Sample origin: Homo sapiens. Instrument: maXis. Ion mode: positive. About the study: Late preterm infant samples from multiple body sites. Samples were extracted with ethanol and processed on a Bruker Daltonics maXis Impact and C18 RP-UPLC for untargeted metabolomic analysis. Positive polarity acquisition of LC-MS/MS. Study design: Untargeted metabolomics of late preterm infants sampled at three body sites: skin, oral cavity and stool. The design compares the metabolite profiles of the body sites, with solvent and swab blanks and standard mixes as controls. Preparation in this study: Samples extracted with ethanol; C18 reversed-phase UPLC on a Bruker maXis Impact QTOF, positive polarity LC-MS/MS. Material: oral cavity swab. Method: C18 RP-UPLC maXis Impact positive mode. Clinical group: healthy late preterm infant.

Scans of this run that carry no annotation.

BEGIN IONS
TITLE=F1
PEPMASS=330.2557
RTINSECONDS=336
81.068 6
83.084 6
91.052 3
93.067 4
97.098 11
105.031 29
107.083 7
109.097 6
119.081 4
121.099 5
125.093 19
133.099 5
137.094 4
149.056 100
150.060 5
151.109 6
155.103 4
171.096 6
173.110 4
189.106 13
247.076 4
277.209 7
END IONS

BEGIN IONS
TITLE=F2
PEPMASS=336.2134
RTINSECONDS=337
95.083 14
105.031 33
105.068 17
106.035 16
107.083 15
109.097 13
121.063 14
124.109 49
130.998 13
136.049 100
138.044 21
145.098 16
149.055 39
150.058 13
151.109 14
165.091 14
197.008 16
215.018 16
229.067 13
296.252 13
334.204 20
336.213 74
END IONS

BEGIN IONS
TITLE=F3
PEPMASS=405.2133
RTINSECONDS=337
93.068 15
95.047 19
95.084 18
105.030 24
109.098 52
130.999 13
135.114 14
149.056 35
155.102 34
161.058 13
163.070 13
173.114 33
179.111 12
227.126 16
229.138 92
247.081 15
269.135 22
277.206 19
285.056 12
403.195 16
403.237 32
405.213 100
END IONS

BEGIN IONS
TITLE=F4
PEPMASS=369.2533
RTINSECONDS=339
81.068 18
91.052 10
93.069 16
95.046 10
95.083 13
107.082 15
109.098 60
119.083 13
123.114 11
135.112 15
155.104 24
161.129 11
163.107 14
173.112 16
229.070 12
229.138 100
230.142 14
247.080 16
275.194 18
277.207 19
351.172 10
369.252 20
END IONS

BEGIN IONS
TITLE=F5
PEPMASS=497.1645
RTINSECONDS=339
97.100 1
123.076 2
125.095 1
133.098 1
147.112 1
149.058 1
155.102 1
233.072 27
234.076 4
261.103 3
263.072 1
275.190 1
285.060 2
305.092 2
369.183 1
371.200 1
381.086 22
382.088 5
383.087 2
443.272 1
495.274 5
497.165 100
END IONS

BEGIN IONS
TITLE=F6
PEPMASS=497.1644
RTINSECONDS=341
109.098 1
125.092 1
129.048 2
149.057 1
157.078 1
233.072 42
234.075 5
261.104 3
277.061 4
305.090 1
381.084 31
382.088 6
383.092 1
495.240 1
495.279 2
497.165 100
END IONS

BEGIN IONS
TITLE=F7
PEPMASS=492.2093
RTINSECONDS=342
105.030 32
129.048 10
149.021 23
149.056 100
150.061 14
151.108 7
155.102 8
163.071 55
184.075 8
193.080 11
215.017 7
231.083 7
233.073 34
247.078 12
261.094 9
263.087 26
277.062 16
334.088 9
369.183 21
381.081 24
489.266 26
490.271 22
END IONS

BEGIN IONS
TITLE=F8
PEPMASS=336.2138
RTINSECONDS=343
67.052 9
93.068 11
95.045 10
105.031 22
107.083 10
109.061 9
109.099 8
121.097 9
149.055 26
150.058 20
151.064 8
151.108 10
195.093 14
196.098 11
215.016 26
217.070 11
229.075 10
247.081 13
263.068 7
308.250 17
334.205 14
336.216 100
END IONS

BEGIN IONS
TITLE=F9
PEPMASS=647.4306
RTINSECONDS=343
333.195 12
335.210 100
336.214 18
337.096 63
337.222 6
338.100 7
END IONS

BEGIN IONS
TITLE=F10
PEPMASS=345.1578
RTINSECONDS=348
95.085 6
97.099 3
105.031 95
106.035 5
107.084 5
109.098 12
119.084 3
121.099 5
125.093 8
133.098 6
137.093 8
151.108 2
155.104 5
163.071 100
164.075 10
169.120 2
189.110 7
203.057 2
229.070 2
245.061 2
259.114 4
345.157 16
END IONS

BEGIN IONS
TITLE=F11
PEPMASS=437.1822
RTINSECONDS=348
93.067 3
95.083 3
105.032 3
109.100 6
119.081 7
131.081 3
135.076 5
141.093 3
149.056 4
149.092 3
159.113 4
163.072 3
211.061 2
261.038 6
303.110 5
353.188 4
369.184 5
371.202 7
372.208 3
434.250 4
435.258 37
437.180 100
END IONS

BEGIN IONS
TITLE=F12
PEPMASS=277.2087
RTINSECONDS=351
79.052 63
81.068 41
91.052 63
93.067 92
95.049 21
95.084 40
105.042 20
105.067 54
107.082 67
109.062 19
109.099 25
119.082 42
121.098 37
131.082 29
133.098 35
135.112 33
145.097 32
147.114 41
149.128 35
161.129 27
163.107 24
277.209 100
END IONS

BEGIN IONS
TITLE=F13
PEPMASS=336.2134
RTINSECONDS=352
93.069 10
95.083 11
105.029 7
105.067 7
107.082 6
121.096 6
133.098 10
135.114 9
147.115 9
149.055 18
149.092 7
195.093 17
217.069 8
229.070 11
247.079 30
248.084 10
259.162 9
276.224 17
277.213 9
294.235 58
295.240 9
336.214 100
END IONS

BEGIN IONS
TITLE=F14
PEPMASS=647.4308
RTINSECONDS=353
333.194 2
335.210 100
336.214 18
337.095 17
337.224 10
338.099 2
355.170 3
END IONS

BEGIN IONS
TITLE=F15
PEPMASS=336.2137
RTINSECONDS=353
81.068 17
93.068 18
95.083 17
105.031 54
107.084 18
109.063 18
119.082 24
125.092 22
131.082 25
149.054 22
151.061 18
195.093 31
197.004 32
215.020 29
229.068 20
247.076 49
259.164 41
276.225 27
277.088 20
294.236 87
295.242 20
336.213 100
END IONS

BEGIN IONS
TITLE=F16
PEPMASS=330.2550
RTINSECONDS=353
81.068 14
91.052 7
93.067 10
95.083 9
105.031 34
105.068 5
107.082 7
109.097 10
119.084 6
125.094 5
133.098 8
135.114 5
139.107 6
147.111 5
149.056 100
150.058 5
151.109 7
229.067 7
231.084 7
247.078 20
259.079 5
277.209 6
END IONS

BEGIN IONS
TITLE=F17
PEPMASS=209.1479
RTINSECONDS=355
77.037 6
95.046 15
105.032 100
105.063 4
109.062 6
119.083 4
121.061 4
121.098 5
133.100 7
149.056 52
155.044 4
179.101 17
194.127 28
209.147 41
END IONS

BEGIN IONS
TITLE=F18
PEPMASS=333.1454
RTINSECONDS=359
105.031 35
106.035 3
149.056 100
150.059 11
178.997 4
197.007 8
215.017 11
END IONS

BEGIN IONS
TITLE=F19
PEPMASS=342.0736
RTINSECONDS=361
77.038 4
95.047 6
105.031 100
106.035 8
109.099 3
149.056 63
150.059 7
150.981 19
163.071 8
168.991 12
176.995 4
194.969 4
195.005 10
212.979 18
220.984 3
230.990 7
238.995 21
239.997 2
257.002 2
265.008 4
283.019 21
284.023 2
END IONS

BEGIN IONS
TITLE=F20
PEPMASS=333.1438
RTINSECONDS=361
105.031 31
106.035 3
149.056 100
150.060 11
178.997 2
197.008 4
215.017 6
END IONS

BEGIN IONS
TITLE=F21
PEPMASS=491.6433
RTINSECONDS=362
105.031 39
106.034 3
149.056 62
150.060 6
178.997 4
197.007 7
215.017 11
267.047 6
273.070 2
285.057 9
334.088 100
335.091 12
336.086 2
345.055 3
371.071 13
372.074 3
389.081 10
390.084 2
475.094 28
476.097 8
END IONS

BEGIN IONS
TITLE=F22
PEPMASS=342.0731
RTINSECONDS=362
77.037 3
95.047 5
105.031 100
106.035 8
133.098 3
149.056 63
150.059 6
150.980 20
163.071 9
168.991 9
176.996 4
194.969 4
195.005 11
212.979 18
220.982 3
230.990 6
238.994 22
239.997 2
257.004 3
265.006 5
283.019 20
284.021 3
END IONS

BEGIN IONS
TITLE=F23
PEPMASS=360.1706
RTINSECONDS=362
105.031 28
106.034 3
149.056 100
150.059 11
END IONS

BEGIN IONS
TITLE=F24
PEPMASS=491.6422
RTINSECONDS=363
105.031 46
106.034 3
149.056 70
150.059 8
178.997 4
197.007 8
215.017 12
267.048 7
273.071 2
285.057 10
334.088 100
335.090 13
336.085 3
345.055 4
371.071 13
372.074 3
389.080 10
390.083 2
475.093 30
476.097 9
END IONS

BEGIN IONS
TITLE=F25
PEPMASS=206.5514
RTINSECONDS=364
77.036 17
84.957 7
95.047 25
105.031 100
106.040 9
116.999 8
150.981 13
160.986 17
168.990 13
178.997 30
197.006 71
END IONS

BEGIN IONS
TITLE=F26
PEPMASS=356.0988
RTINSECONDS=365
81.068 3
95.048 2
95.083 4
105.030 44
109.097 3
135.113 4
149.055 100
150.058 3
163.072 3
178.997 3
197.005 5
209.147 4
215.016 10
227.123 2
285.053 5
311.072 4
END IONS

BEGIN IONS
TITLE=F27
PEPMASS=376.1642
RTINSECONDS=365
105.031 23
106.035 3
149.056 100
150.058 11
END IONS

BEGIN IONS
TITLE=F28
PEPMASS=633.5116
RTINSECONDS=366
97.099 14
109.099 12
111.114 13
141.123 10
149.055 85
149.128 11
151.108 10
155.139 14
161.128 10
165.123 10
173.112 10
179.137 12
193.154 9
245.220 35
253.244 12
263.230 60
264.234 12
281.240 100
282.241 20
299.250 72
300.253 14
337.094 25
END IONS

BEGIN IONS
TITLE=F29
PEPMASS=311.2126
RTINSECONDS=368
79.052 3
81.069 3
83.084 2
93.070 3
95.083 4
105.031 49
107.082 6
109.099 3
125.093 4
133.097 5
135.113 3
149.056 100
149.092 4
151.109 2
167.102 6
169.116 3
197.007 2
215.017 4
275.194 4
293.203 36
294.207 6
295.217 3
END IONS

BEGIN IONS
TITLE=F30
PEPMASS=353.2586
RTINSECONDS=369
67.054 20
79.053 28
81.068 43
91.052 23
93.067 62
95.083 52
105.067 27
107.082 58
109.098 35
119.083 21
121.097 42
131.081 33
133.097 19
135.113 59
145.098 31
147.111 23
149.128 38
159.112 30
163.145 21
173.128 35
243.203 27
261.213 100
END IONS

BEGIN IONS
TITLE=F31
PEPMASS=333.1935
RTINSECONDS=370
105.031 31
106.035 2
149.056 100
150.059 11
215.020 2
333.194 4
END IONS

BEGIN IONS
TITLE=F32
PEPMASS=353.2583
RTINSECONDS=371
79.053 20
81.068 31
91.052 14
93.067 42
95.084 42
107.083 39
109.099 36
119.082 20
121.098 30
131.081 39
133.097 16
135.112 45
145.097 26
149.128 38
159.112 20
161.127 21
163.144 28
173.127 27
187.144 13
233.072 68
243.204 25
261.214 100
END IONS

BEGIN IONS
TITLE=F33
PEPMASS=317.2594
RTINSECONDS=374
81.067 3
83.084 2
95.083 5
105.030 39
106.034 3
107.083 2
109.097 4
123.113 3
149.056 100
150.059 10
END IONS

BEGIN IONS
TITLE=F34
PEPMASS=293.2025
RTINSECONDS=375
81.031 3
81.069 3
93.067 3
95.046 11
95.083 3
105.067 3
107.047 3
107.082 4
109.062 3
119.081 3
121.061 7
131.083 3
149.092 3
151.108 43
152.110 4
163.107 4
165.122 7
177.122 4
215.016 2
237.139 3
275.193 3
293.203 100
END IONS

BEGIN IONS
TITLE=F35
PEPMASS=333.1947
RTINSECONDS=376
105.031 31
106.034 3
149.055 100
150.059 13
215.017 5
233.063 2
333.192 4
END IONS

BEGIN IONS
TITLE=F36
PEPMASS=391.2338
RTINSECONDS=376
99.078 5
105.031 7
125.096 4
133.099 4
145.096 4
149.055 15
197.007 4
215.013 4
215.055 4
233.062 10
245.061 6
247.077 4
317.195 4
351.172 4
367.169 4
369.189 6
389.233 5
391.234 100
END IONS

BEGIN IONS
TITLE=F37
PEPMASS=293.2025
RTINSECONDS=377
81.032 6
81.069 3
91.052 3
93.067 7
95.047 19
95.082 3
105.067 3
107.045 4
107.084 3
109.061 3
119.082 4
121.061 10
121.098 3
123.076 3
135.077 3
149.093 4
151.107 86
152.111 5
165.123 7
215.017 6
233.065 3
293.202 100
END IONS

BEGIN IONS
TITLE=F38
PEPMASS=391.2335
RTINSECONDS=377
149.054 2
205.118 1
229.070 1
233.063 3
247.080 1
283.119 1
333.163 1
349.147 1
351.176 2
369.184 2
370.188 1
389.216 1
391.234 100
END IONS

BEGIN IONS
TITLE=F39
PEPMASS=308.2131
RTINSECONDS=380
79.053 4
80.048 3
95.081 3
99.079 3
105.029 3
107.082 5
109.097 4
111.040 4
122.058 5
125.093 5
135.076 5
138.123 7
164.102 100
165.106 12
178.119 4
192.133 56
193.137 6
262.209 9
275.194 3
288.185 4
290.201 15
293.201 11
END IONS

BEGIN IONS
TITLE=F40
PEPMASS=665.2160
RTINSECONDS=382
335.207 3
337.095 75
337.224 2
338.098 15
351.110 100
352.114 22
353.117 3
367.170 2
371.198 3
END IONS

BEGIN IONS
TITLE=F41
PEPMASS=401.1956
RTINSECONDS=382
105.031 20
107.081 6
109.098 6
119.083 6
121.097 6
149.054 24
155.071 6
156.076 7
157.079 6
169.081 7
197.007 6
215.016 8
267.049 6
271.062 9
289.073 8
311.183 6
345.134 44
346.154 5
399.179 12
399.271 7
399.302 12
401.195 100
END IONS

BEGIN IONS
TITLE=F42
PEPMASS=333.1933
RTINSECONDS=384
105.031 37
149.055 100
150.059 11
215.013 3
331.178 18
333.195 18
END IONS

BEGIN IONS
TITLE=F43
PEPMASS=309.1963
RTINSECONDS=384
81.032 2
123.040 12
151.071 7
179.102 6
193.117 100
194.120 12
263.191 2
END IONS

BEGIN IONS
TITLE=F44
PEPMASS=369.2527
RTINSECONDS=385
79.053 9
81.032 29
81.068 19
91.052 11
93.067 20
95.047 27
95.083 11
105.066 14
107.082 25
109.098 16
119.082 11
125.092 11
133.097 28
147.112 16
151.108 100
152.111 9
161.128 17
165.122 33
179.138 10
231.205 11
249.214 21
277.208 53
END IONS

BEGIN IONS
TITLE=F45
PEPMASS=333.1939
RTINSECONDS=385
105.030 28
106.033 3
149.055 100
150.058 13
215.012 2
331.180 13
333.193 44
END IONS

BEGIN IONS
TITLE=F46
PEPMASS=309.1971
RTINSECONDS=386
81.032 3
81.070 4
93.067 4
95.084 3
107.047 3
107.082 4
109.025 4
119.081 4
123.040 12
125.092 9
135.076 4
151.070 5
151.107 8
165.086 72
166.089 9
177.122 3
179.102 9
179.137 3
193.117 100
194.120 13
263.193 6
291.187 4
END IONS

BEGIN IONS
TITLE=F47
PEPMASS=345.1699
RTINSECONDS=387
95.047 2
95.084 6
97.100 2
105.030 100
106.033 5
109.101 3
119.083 3
147.112 2
163.071 80
164.075 6
165.079 2
215.036 7
233.049 14
289.109 38
290.109 4
343.167 3
345.169 86
END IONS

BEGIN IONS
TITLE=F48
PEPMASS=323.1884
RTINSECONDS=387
109.002 11
136.996 100
137.999 3
155.006 13
211.066 5
END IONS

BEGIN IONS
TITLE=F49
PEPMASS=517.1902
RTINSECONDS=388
105.031 10
113.056 3
149.055 100
150.059 11
193.080 6
233.072 2
END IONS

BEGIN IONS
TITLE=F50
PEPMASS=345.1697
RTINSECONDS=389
95.046 3
95.085 2
105.031 100
106.034 7
121.097 4
163.070 85
164.076 7
215.040 5
233.046 7
289.108 20
345.170 37
END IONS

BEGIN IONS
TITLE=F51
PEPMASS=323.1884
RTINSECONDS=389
109.002 10
136.996 100
138.000 3
155.007 15
211.064 4
END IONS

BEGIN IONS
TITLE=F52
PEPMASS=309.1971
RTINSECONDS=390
81.067 7
93.068 7
95.083 11
105.029 8
105.067 8
107.048 7
107.083 11
111.041 10
119.082 15
123.042 7
135.074 10
145.097 7
149.092 10
163.070 12
165.086 100
166.091 7
179.103 15
192.131 10
193.117 25
215.015 8
263.193 12
291.191 11
END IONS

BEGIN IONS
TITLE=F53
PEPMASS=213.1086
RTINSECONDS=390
77.037 11
95.046 10
105.031 100
106.034 19
130.997 5
149.055 61
150.061 7
END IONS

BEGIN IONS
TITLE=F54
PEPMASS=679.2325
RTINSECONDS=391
337.095 55
337.224 2
338.098 10
361.223 4
362.227 5
363.204 8
365.125 100
365.258 2
366.128 25
367.136 4
677.372 3
677.397 4
END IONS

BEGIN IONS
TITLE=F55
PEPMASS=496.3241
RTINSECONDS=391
86.095 5
104.104 20
124.997 6
184.068 100
185.072 8
313.267 5
478.316 4
493.301 2
496.323 23
END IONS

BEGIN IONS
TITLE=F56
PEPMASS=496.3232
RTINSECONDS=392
86.094 3
104.105 26
105.107 3
124.996 6
153.088 2
184.068 100
185.072 9
258.102 3
261.102 2
293.204 6
313.264 5
478.319 3
493.300 4
494.294 2
496.325 17
END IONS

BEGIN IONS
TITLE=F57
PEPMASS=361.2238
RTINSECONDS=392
93.067 6
95.083 8
105.030 60
149.054 5
163.071 100
164.074 10
215.014 7
259.080 6
361.222 52
END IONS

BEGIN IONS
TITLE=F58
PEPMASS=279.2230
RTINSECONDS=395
67.053 34
79.053 24
81.068 94
82.071 6
91.052 9
93.067 20
95.083 100
105.067 10
107.082 21
109.098 36
121.097 15
123.113 10
131.082 17
133.098 7
135.112 18
137.127 8
145.097 8
147.112 8
149.092 6
149.128 12
159.111 9
173.127 11
END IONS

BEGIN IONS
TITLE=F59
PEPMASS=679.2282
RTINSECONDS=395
317.170 3
335.178 18
336.183 3
337.094 100
338.097 20
339.100 3
353.188 16
354.191 3
365.124 68
366.127 16
367.131 2
659.303 10
660.308 4
677.313 10
END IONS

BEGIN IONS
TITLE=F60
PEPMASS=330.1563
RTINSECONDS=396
81.068 4
93.069 7
95.047 6
95.084 7
105.030 84
106.032 6
149.055 100
160.985 5
163.070 7
178.997 19
197.006 25
209.016 3
209.057 3
215.017 49
216.020 6
217.068 10
221.064 3
247.091 4
265.104 3
283.111 11
297.130 5
328.286 5
END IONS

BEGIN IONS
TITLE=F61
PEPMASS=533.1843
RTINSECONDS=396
105.030 100
106.034 10
163.070 74
164.074 5
178.996 4
197.006 6
215.015 16
255.047 2
301.102 3
341.059 3
359.070 5
362.117 70
363.119 7
381.088 2
399.098 11
400.100 3
503.122 87
504.124 26
505.128 6
521.132 13
522.133 4
531.345 6
END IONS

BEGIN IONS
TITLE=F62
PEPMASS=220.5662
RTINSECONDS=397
56.965 4
77.037 12
81.034 5
95.047 21
105.031 74
106.043 5
132.970 5
148.986 6
150.980 47
151.983 7
160.984 9
168.990 19
178.995 38
179.999 4
197.006 43
198.009 6
202.008 4
215.015 100
216.019 11
219.016 3
END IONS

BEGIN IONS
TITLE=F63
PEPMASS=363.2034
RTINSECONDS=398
95.047 8
95.082 7
105.031 100
106.034 18
163.071 56
164.073 40
165.048 10
197.007 19
215.014 17
237.068 6
243.091 11
317.198 9
361.222 30
363.207 9
END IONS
